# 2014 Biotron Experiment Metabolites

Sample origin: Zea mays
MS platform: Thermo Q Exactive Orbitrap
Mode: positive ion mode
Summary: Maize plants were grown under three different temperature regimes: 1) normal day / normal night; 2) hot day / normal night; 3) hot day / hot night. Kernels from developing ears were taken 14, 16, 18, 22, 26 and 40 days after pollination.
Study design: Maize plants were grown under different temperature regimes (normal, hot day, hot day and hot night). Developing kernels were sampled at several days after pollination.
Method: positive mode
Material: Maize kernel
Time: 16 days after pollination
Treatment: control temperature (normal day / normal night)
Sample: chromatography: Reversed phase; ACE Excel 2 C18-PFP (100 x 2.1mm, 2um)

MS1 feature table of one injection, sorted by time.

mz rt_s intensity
127.0730 3 3.1e7
112.0625 3 3.0e7
126.0781 3 1.7e7
141.0889 3 8.0e6
125.0829 3 7.9e6
98.0723 3 6.8e6
151.0730 3 6.3e6
139.0730 3 6.1e6
153.0886 3 5.4e6
124.0623 3 5.2e6
140.0571 3 5.0e6
84.0566 3 4.7e6
126.0668 3 4.0e6
137.0573 3 4.0e6
150.0781 3 3.4e6
153.0777 3 3.2e6
86.0357 3 3.1e6
137.0824 3 2.8e6
97.0767 3 2.5e6
99.0559 3 2.4e6
140.0820 3 1.9e6
166.1090 3 1.9e6
113.0716 3 1.8e6
138.0667 3 1.5e6
129.0544 3 1.5e6
167.0935 3 1.4e6
96.0564 3 1.3e6
122.0720 3 1.3e6
177.0885 3 1.3e6
163.0980 3 1.2e6
124.0511 3 1.2e6
165.0778 3 1.1e6
121.0517 3 1.1e6
152.0817 3 8.0e5
88.0762 4 1.0e6
144.9824 4 2.2e7
420.7635 4 1.1e7
101.0714 4 7.7e6
434.2300 4 6.4e6
786.5987 4 5.4e6
